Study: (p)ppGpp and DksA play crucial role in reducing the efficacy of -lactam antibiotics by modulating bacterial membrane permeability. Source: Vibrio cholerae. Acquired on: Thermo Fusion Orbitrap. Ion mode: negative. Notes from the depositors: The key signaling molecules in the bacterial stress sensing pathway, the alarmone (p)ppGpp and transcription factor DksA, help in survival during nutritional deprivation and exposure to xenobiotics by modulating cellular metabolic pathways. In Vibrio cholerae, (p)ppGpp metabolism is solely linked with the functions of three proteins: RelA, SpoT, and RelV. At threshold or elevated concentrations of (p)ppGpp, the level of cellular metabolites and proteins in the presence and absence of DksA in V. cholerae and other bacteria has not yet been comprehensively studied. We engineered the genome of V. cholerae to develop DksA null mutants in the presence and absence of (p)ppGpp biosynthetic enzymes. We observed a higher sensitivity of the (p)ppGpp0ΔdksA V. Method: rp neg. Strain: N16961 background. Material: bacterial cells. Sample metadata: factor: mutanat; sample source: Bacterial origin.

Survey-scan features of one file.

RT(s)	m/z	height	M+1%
636	436.9862	4.5e3	-
638	695.4781	2.6e4	-
638	218.9886	1.1e4	-
638	751.4879	9.5e3	-
638	338.9886	8.8e3	-
638	746.4517	7.7e3	-
638	535.0011	5.7e3	-
638	88.0038	5.6e3	-
639	598.5166	8.9e3	-
639	285.0167	5.4e3	-
641	311.2241	2.3e4	-
641	309.7181	1.8e4	-
641	312.6297	1.7e4	-
641	396.1465	1.0e4	-
641	662.2718	5.3e3	-
641	205.0094	5.3e3	-
641	335.1691	4.7e3	-
641	285.0008	4.4e3	-
643	483.2631	3.0e4	-
643	447.1435	2.4e4	-
643	183.0115	2.1e4	-
643	77.9175	1.2e4	-
643	369.1272	1.0e4	-
643	645.3269	7.9e3	-
645	421.1880	2.4e4	-
645	311.1088	1.5e4	-
645	408.2239	1.1e4	-
645	441.1269	6.3e3	-
645	315.1634	5.2e3	-
647	309.7126	2.1e4	-
647	312.6352	2.0e4	-
647	438.2628	1.8e4	-
647	218.9883	9.2e3	-
647	431.5578	6.5e3	-
648	311.0989	2.6e4	-
648	974.6536	2.4e4	56
648	674.4764	1.8e4	50
648	91.0138	9.6e3	-
648	648.4614	9.3e3	-
648	321.2104	8.1e3	-
648	327.1641	6.7e3	-
648	286.9923	5.2e3	-
648	998.6527	4.8e3	-
650	299.2595	2.1e4	-
650	356.9991	6.2e3	-
650	157.0869	5.4e3	-
650	277.1843	5.3e3	-
650	514.9951	4.7e3	-
652	465.2141	1.2e4	-
652	218.9886	1.2e4	-
652	332.9980	1.1e4	-
652	728.5241	1.1e4	-
652	502.9948	6.6e3	-
652	615.0082	6.4e3	-
652	406.9955	6.2e3	-
652	387.1145	6.0e3	-
652	267.0100	6.0e3	-
652	220.9843	5.9e3	-
652	645.0188	5.4e3	-
652	531.0266	5.2e3	-
652	397.0105	5.1e3	-
652	627.0284	4.7e3	-
654	754.4646	2.7e4	47
654	549.2447	1.3e4	-
654	551.0326	8.9e3	-
654	399.0092	7.2e3	-
654	461.0043	6.6e3	-
654	581.0056	6.6e3	-
654	221.0043	6.6e3	-
654	529.0106	6.6e3	-
654	417.0001	6.4e3	-
654	687.0071	5.0e3	-
654	584.9984	5.0e3	-
654	508.9853	4.9e3	-
654	183.0074	4.9e3	-
654	230.9889	4.4e3	-
654	130.0508	4.1e3	-
655	725.4727	2.5e4	42
655	464.2783	1.8e4	-
655	291.2004	1.1e4	-
655	91.0140	9.7e3	-
655	272.9969	7.9e3	-
655	540.9916	7.4e3	-
655	90.9951	7.4e3	-
655	655.0016	7.0e3	-
655	382.9949	6.3e3	-
655	792.4353	6.0e3	-
655	401.0418	5.4e3	-
655	207.1027	5.4e3	-
655	317.0055	5.2e3	-
655	299.0140	4.9e3	-
655	647.0145	4.5e3	-
655	236.9793	4.0e3	-
657	143.0712	7.5e3	-
657	595.0219	7.5e3	-
657	762.4025	7.2e3	-
657	302.9873	6.5e3	-
657	298.9958	5.7e3	-
657	374.9898	5.5e3	-
657	481.0294	5.2e3	-
657	133.0141	4.9e3	-
657	548.9991	4.9e3	-
659	458.9886	7.0e3	-
659	662.6868	5.0e3	-
659	776.4572	5.0e3	-
661	321.2205	3.1e4	-
661	956.6638	1.5e4	-
661	287.0327	6.4e3	-
661	367.0033	5.2e3	-
662	325.1115	2.0e4	-
662	77.1402	1.1e4	-
664	573.3316	3.6e4	-
664	325.1227	1.2e4	-
664	325.2459	1.1e4	-
666	325.1164	3.1e4	-
666	325.2552	2.9e4	-
666	326.7513	1.9e4	-
666	617.3580	1.8e4	-
666	325.2400	1.5e4	-
666	165.0192	8.4e3	-
668	988.6689	2.8e4	56
668	323.6350	1.3e4	-
668	326.7451	1.3e4	-
668	81.4215	5.4e3	-
668	112.4394	5.0e3	-
670	671.4659	2.2e4	-
670	461.1589	2.0e4	-
670	665.4406	2.0e4	-
670	323.6288	1.9e4	-
670	325.2592	1.6e4	-
670	798.4523	1.6e4	63
670	700.4924	1.0e4	-
670	666.0602	8.4e3	-
670	410.1626	7.6e3	-
670	348.9927	6.7e3	-
670	205.0093	5.0e3	-
670	455.1422	4.8e3	-
671	513.0183	7.3e3	-
671	246.9812	7.3e3	-
671	341.1793	7.2e3	-
671	157.0505	6.9e3	-
671	389.2101	6.2e3	-
671	306.9826	6.1e3	-
671	92.0076	5.8e3	-
671	347.0133	4.9e3	-
673	369.2201	2.1e4	-
673	758.4971	1.3e4	-
673	325.1290	1.3e4	-
675	692.5156	2.3e4	-
675	617.4189	1.2e4	-
675	672.4697	9.4e3	-
675	279.0071	8.6e3	-
675	733.5031	8.5e3	-
675	447.0077	7.9e3	-
675	90.9947	7.8e3	-
675	464.9981	6.4e3	-
675	406.9955	5.2e3	-
677	754.4645	3.1e4	-
677	787.4751	2.8e4	-
677	435.2106	1.9e4	-
677	487.0197	1.6e4	-
677	756.5550	1.4e4	-
677	810.5277	1.1e4	-
677	585.3291	1.1e4	-
677	685.4819	1.0e4	-
677	419.0325	1.0e4	-
677	531.0089	9.5e3	-
677	815.5065	9.4e3	-
677	306.9986	9.3e3	-
677	344.9792	8.7e3	-
677	157.0117	7.7e3	-
677	103.0035	7.6e3	-
677	499.0200	7.5e3	-
677	242.9863	7.4e3	-
677	334.9939	7.3e3	-
677	547.0016	6.6e3	-
677	205.0293	6.6e3	-
677	295.1375	6.1e3	-
677	143.0348	5.8e3	-
677	104.9537	5.8e3	-
677	613.0295	5.7e3	-
677	204.9894	5.3e3	-
677	266.9899	4.8e3	-
678	349.2419	1.4e4	-
678	305.2157	1.3e4	-
678	268.9858	1.2e4	-
678	702.4331	1.2e4	-
678	91.0136	1.1e4	-
678	207.0051	9.1e3	-
678	182.9886	8.7e3	-
678	314.9882	8.0e3	-
678	567.0076	7.5e3	-
678	171.0662	6.6e3	-
678	366.9836	6.3e3	-
678	481.0295	6.2e3	-
678	575.0152	6.2e3	-
678	439.0012	6.0e3	-
678	629.0240	5.9e3	-
678	413.0047	5.8e3	-
678	595.0020	5.7e3	-
678	234.9837	5.4e3	-
678	514.9954	5.3e3	-
680	307.1951	2.4e4	-
680	245.0017	1.4e4	-
680	247.0009	1.1e4	-
680	367.0199	9.2e3	-
680	676.4563	8.9e3	-
680	389.0052	8.9e3	-
680	269.2125	8.2e3	-
680	535.0014	7.6e3	-
680	468.9927	7.1e3	-
680	447.0273	7.1e3	-
680	257.0055	6.8e3	-
680	613.0125	6.8e3	-
680	531.0263	6.8e3	-
680	207.1027	6.7e3	-
680	495.0281	6.3e3	-
680	550.9956	5.5e3	-
680	545.0246	5.4e3	-
680	645.0184	4.9e3	-
680	344.9970	4.5e3	-
682	391.0011	2.8e4	-
682	303.0074	1.3e4	-
682	469.0291	1.3e4	-
682	228.9906	1.2e4	-
682	417.0168	1.1e4	-
682	519.0260	1.0e4	-
682	485.0042	9.4e3	-
682	418.9961	8.7e3	-
682	379.0009	8.5e3	-
682	174.9987	8.0e3	-
682	117.0555	7.8e3	-
682	549.0170	7.7e3	-
682	449.0231	7.7e3	-
682	583.0018	7.5e3	-
682	317.0027	7.0e3	-
682	371.0148	6.9e3	-
682	540.9919	6.9e3	-
682	396.9912	6.5e3	-
682	399.0263	6.3e3	-
682	394.9947	6.2e3	-
682	488.9983	6.1e3	-
682	411.0076	6.0e3	-
682	563.0328	5.9e3	-
682	285.0006	5.6e3	-
682	589.0304	5.4e3	-
682	387.1147	5.3e3	-
682	493.0109	5.2e3	-
682	381.0194	5.1e3	-
684	751.4884	3.2e4	-
684	405.0167	2.1e4	-
684	674.4765	1.9e4	-
684	387.0262	1.5e4	-
684	490.9947	1.2e4	-
684	339.2539	1.0e4	-
684	497.0044	9.6e3	-
684	451.0386	8.9e3	-
684	515.0146	8.4e3	-
684	340.9841	7.6e3	-
684	432.9918	7.1e3	-
684	415.0211	6.8e3	-
684	615.0086	6.7e3	-
684	548.9995	6.7e3	-
684	622.9948	5.5e3	-
684	521.0051	5.4e3	-
686	423.0074	2.0e4	-
686	354.9999	1.1e4	-
686	597.0177	7.5e3	-
686	579.0273	7.3e3	-
686	688.2668	5.6e3	-
686	365.0243	5.4e3	-
686	324.9901	5.3e3	-
686	298.9962	5.2e3	-
687	439.2833	1.8e4	-
687	212.9956	1.3e4	-
687	376.9855	1.2e4	-
687	300.9920	1.1e4	-
687	289.0083	9.3e3	-
687	302.9874	8.3e3	-
687	517.0106	8.2e3	-
687	288.9919	7.8e3	-
687	269.0019	7.5e3	-
687	274.9926	5.2e3	-
689	551.2605	2.7e4	-
689	473.0042	1.6e4	-
689	401.0057	1.1e4	-
689	315.0074	1.1e4	-
689	458.9888	8.5e3	-
689	287.0126	8.2e3	-
689	186.9988	7.2e3	-
689	133.0141	6.1e3	-
689	216.9931	6.1e3	-
689	367.0036	5.1e3	-
691	335.0138	1.1e4	-
691	631.4348	1.1e4	-
691	420.9919	8.4e3	-
691	651.0265	8.1e3	-
691	131.0712	8.0e3	-
691	463.0021	7.9e3	-
691	415.0012	7.5e3	-
691	466.9957	7.2e3	-
691	437.0035	6.6e3	-
691	157.0505	5.9e3	-
691	354.2192	5.9e3	-
691	617.0045	5.9e3	-
691	483.0452	5.8e3	-
691	657.0182	5.2e3	-
693	758.4860	2.2e4	-
693	746.4534	1.7e4	47
693	752.4914	1.3e4	-
693	623.5373	1.3e4	-
693	286.9963	1.2e4	-
693	802.4729	1.2e4	-
693	403.0011	1.1e4	-
693	465.0178	8.7e3	-
693	433.0117	8.5e3	-
693	262.9762	6.3e3	-
693	431.0151	5.8e3	-
693	470.9886	5.5e3	-
694	180.9893	2.1e4	-
694	788.4182	1.4e4	64
694	704.4873	1.4e4	-
694	206.9887	1.1e4	-
694	318.9827	9.2e3	-
694	633.0360	8.6e3	-
694	501.0358	8.4e3	-
694	599.0139	8.0e3	-
694	227.0113	8.0e3	-
694	319.0388	7.8e3	-
694	235.0000	7.5e3	-
694	255.0063	6.7e3	-
694	399.0096	6.7e3	-
694	290.9876	6.4e3	-
694	285.0168	6.3e3	-
694	229.1083	4.7e3	-
696	373.0105	3.3e4	-
696	341.0041	3.2e4	-
696	437.0230	1.4e4	-
696	136.8915	1.3e4	-
696	271.0012	1.1e4	-
696	91.0141	9.7e3	-
696	350.9886	8.4e3	-
696	365.0041	8.1e3	-
696	208.9843	8.0e3	-
696	233.0044	7.9e3	-
696	173.0031	7.8e3	-
696	356.9988	7.2e3	-
696	152.9968	7.2e3	-
696	563.0152	7.0e3	-
696	463.0220	6.5e3	-
696	416.9987	6.4e3	-
696	339.0081	6.4e3	-
696	508.9858	6.3e3	-
696	380.9988	6.2e3	-
696	339.2789	6.2e3	-
696	445.0113	5.6e3	-
696	219.0087	5.4e3	-
696	186.9824	5.3e3	-
698	113.9261	3.7e4	-
698	99.9256	3.6e4	-
698	353.2157	2.9e4	-
698	303.2001	2.8e4	-
698	128.9496	2.3e4	-
698	98.9390	2.2e4	-
698	223.0200	1.8e4	-
698	117.9189	1.8e4	-
698	305.0232	1.6e4	-
698	294.9824	1.5e4	-
698	133.9234	1.5e4	-
698	351.0090	1.3e4	-
698	250.9950	1.3e4	-
698	102.9318	1.2e4	-
698	386.9900	1.1e4	-
698	232.9319	8.5e3	-
698	253.0106	8.4e3	-
698	128.9967	7.4e3	-
698	499.0029	7.4e3	-
698	301.0118	7.1e3	-
698	547.0209	7.0e3	-
698	479.0140	6.0e3	-
698	518.9894	5.4e3	-
700	730.5034	2.9e4	33
700	824.4678	2.9e4	-
700	367.2314	2.5e4	33
700	82.9540	1.8e4	-
700	155.0097	1.5e4	-
700	728.4489	1.5e4	-
700	369.0355	1.1e4	-
700	204.9930	9.6e3	-
700	170.9874	8.0e3	-
700	469.1581	7.8e3	-
700	675.4807	7.4e3	-
700	142.9924	7.4e3	-
700	130.9288	6.9e3	-
700	565.0114	6.7e3	-
700	413.0053	6.5e3	-
700	545.0248	6.4e3	-
700	561.0177	5.3e3	-
702	82.9717	3.5e4	-
702	722.4955	2.4e4	-
